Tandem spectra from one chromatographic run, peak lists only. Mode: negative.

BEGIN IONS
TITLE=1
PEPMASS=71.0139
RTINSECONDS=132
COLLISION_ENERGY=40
71.0140 999
53.2180 56
END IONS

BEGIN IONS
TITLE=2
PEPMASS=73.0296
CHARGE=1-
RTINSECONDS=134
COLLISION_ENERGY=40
54.3911 999
END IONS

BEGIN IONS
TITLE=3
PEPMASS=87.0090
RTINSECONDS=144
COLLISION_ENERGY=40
87.0092 999
82.5966 381
50.5220 380
END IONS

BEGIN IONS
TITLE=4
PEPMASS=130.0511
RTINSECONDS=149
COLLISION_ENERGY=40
88.0407 999
130.0503 327
END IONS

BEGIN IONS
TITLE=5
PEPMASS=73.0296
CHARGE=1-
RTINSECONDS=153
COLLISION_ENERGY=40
73.0297 999
72.9933 31
71.7302 24
END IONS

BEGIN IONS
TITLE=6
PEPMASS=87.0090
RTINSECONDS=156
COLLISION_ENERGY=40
87.0092 999
73.0486 240
END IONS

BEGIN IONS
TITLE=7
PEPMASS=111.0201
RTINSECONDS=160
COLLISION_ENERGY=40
111.0199 999
62.3272 139
89.3666 138
64.3491 130
79.1637 120
56.2356 111
END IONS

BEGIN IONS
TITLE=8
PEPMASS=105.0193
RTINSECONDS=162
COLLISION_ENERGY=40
105.0192 999
79.8794 264
END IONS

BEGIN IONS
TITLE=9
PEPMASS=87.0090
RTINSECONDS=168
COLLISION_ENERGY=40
87.0088 999
70.5063 591
77.6094 551
65.8768 515
60.6530 497
END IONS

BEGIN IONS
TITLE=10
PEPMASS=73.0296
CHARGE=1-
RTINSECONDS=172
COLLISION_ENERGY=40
68.2326 999
END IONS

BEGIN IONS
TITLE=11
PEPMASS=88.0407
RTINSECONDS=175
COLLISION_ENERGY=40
88.0407 999
75.0713 12
67.7487 12
61.5182 10
57.2211 10
53.1324 10
END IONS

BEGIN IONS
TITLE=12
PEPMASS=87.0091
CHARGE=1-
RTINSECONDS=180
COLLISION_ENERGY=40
87.0089 999
63.0608 450
END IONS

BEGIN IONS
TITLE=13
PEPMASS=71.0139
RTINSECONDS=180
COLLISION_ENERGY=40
71.0139 999
58.4543 73
END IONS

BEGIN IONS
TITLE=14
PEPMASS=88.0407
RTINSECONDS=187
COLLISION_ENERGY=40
88.0407 999
88.0041 15
END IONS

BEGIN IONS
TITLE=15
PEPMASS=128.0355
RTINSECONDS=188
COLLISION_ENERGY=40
128.0356 999
82.0302 22
END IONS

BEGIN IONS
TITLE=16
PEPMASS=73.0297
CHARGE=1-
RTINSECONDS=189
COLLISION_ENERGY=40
73.0297 999
END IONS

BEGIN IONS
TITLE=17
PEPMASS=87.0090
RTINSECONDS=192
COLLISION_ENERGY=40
87.0089 999
69.9487 334
END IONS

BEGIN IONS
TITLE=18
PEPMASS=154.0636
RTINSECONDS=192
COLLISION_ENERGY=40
59.0137 999
139.0403 170
154.0638 58
END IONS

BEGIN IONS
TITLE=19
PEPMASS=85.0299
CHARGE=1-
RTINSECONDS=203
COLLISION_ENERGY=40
79.6216 999
54.3028 818
55.0140 783
59.2058 780
END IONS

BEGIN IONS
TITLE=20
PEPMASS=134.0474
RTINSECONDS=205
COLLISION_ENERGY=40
134.0474 999
99.9257 187
107.0366 133
91.0556 85
131.1087 74
65.9986 66
93.0346 64
END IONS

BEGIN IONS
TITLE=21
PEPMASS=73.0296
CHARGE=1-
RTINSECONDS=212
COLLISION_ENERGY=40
73.0297 999
55.7084 23
END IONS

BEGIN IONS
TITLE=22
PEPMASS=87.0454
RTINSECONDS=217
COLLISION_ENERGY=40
87.0453 999
51.9084 165
61.3763 164
60.4243 163
50.4383 146
END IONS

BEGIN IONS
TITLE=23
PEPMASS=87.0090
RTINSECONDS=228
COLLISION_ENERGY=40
87.0092 999
53.3756 240
END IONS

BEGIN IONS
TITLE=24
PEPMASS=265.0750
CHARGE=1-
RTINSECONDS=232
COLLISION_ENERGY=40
59.0138 999
223.1705 946
223.1354 376
179.1444 151
207.1758 150
223.0772 123
79.9576 104
96.9601 103
119.0505 74
193.1236 70
185.1185 64
81.9536 53
80.9655 44
171.1029 43
END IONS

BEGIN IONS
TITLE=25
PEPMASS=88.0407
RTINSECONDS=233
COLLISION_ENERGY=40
88.0407 999
76.6358 10
END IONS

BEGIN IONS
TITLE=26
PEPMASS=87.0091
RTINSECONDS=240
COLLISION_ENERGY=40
87.0091 999
51.8935 237
END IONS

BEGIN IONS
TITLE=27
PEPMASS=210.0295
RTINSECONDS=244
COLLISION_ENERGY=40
61.9883 999
END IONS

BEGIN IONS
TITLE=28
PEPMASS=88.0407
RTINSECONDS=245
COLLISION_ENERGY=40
88.0408 999
76.0183 12
END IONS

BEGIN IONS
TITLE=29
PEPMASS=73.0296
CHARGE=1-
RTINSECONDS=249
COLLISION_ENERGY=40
65.5725 999
END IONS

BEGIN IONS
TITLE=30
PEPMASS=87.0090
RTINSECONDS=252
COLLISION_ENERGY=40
87.0091 999
53.8472 232
END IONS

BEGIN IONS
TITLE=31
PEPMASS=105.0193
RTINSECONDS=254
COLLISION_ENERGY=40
105.0192 999
78.0446 328
55.9522 278
END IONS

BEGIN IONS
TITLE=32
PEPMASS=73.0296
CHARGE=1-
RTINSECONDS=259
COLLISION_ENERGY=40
73.0297 999
62.8936 30
END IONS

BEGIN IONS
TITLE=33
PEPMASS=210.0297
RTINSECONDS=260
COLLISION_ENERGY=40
61.9883 999
END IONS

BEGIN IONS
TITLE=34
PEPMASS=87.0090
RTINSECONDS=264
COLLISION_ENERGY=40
87.0090 999
63.9224 323
61.8090 292
50.8903 284
55.7792 270
END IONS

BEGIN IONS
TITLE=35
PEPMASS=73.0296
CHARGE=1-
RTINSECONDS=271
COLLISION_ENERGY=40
73.0297 999
END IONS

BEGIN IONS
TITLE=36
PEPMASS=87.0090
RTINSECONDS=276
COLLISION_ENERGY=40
87.0090 999
83.0044 326
55.8383 316
59.2158 314
83.3721 281
79.7636 257
END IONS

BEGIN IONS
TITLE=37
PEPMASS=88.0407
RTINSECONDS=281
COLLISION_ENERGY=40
88.0408 999
END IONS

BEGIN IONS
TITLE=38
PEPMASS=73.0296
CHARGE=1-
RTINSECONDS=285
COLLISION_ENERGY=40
65.3120 999
END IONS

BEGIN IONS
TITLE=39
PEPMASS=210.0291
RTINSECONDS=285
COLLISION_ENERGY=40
61.9883 999
END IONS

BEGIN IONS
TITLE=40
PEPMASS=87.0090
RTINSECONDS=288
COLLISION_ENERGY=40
87.0091 999
54.2633 300
END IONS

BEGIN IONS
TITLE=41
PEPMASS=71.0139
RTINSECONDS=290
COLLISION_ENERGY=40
71.0140 999
51.9740 54
END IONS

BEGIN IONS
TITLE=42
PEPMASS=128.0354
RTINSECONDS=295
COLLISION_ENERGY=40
128.0355 999
82.0303 18
END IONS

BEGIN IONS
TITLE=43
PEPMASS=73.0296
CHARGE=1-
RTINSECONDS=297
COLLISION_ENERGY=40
62.6315 999
END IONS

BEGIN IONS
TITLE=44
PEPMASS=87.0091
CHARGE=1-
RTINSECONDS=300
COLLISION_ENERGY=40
87.0092 999
52.6852 292
END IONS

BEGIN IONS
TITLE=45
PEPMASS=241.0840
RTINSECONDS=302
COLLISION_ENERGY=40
197.1550 999
59.0138 57
78.9593 53
122.9853 40
END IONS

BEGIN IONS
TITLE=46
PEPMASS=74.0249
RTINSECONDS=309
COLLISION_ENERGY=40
74.0250 999
69.9652 67
53.8816 57
70.4567 54
53.1411 48
END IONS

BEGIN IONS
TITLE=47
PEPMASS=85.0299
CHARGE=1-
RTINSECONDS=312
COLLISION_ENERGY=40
64.7070 999
58.3612 779
54.4754 760
51.2563 706
END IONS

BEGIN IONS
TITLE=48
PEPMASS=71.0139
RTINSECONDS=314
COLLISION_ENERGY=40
71.0140 999
53.0028 40
END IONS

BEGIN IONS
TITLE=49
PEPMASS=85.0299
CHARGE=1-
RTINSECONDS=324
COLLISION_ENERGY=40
83.3425 999
END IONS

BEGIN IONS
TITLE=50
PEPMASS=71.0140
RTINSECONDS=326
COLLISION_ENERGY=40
71.0141 999
57.6701 63
END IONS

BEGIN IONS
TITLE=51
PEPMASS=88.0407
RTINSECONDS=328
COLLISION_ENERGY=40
88.0407 999
86.2703 11
68.7444 11
END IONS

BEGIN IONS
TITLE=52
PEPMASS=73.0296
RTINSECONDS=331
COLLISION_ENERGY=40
73.0297 999
57.9555 47
END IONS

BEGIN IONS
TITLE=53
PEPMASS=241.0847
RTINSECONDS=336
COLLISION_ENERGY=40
197.1550 999
78.9594 100
122.9856 81
59.0138 75
143.0718 43
241.0849 37
140.9959 34
197.1181 31
END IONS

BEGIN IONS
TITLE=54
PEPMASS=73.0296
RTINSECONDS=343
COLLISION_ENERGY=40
73.0297 999
54.1900 33
END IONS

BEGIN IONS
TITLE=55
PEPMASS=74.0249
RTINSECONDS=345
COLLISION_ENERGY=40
74.0249 999
68.6645 57
51.7289 52
70.1699 50
59.7679 49
END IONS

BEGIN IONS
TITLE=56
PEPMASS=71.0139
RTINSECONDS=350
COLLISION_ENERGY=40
71.0140 999
52.8746 74
END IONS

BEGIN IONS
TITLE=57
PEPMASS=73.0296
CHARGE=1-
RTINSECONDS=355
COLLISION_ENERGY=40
73.0298 999
66.2205 29
END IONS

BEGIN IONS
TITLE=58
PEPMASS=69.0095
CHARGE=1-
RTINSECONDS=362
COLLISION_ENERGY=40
55.7842 999
51.0140 935
END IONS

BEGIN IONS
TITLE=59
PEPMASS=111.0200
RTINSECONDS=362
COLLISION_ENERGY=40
111.0201 999
83.0507 115
END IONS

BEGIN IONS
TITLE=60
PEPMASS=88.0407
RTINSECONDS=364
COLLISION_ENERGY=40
88.0407 999
74.2270 11
END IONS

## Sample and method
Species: Mus musculus
MS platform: Thermo Q Exactive Plus Orbitrap
This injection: material: bone marrow-derived macrophages; genotype: ApoE knockout; treatment: untreated; chromatography: HILIC; XBridge Amide (100 x 4.6mm, 3.5um)
Title: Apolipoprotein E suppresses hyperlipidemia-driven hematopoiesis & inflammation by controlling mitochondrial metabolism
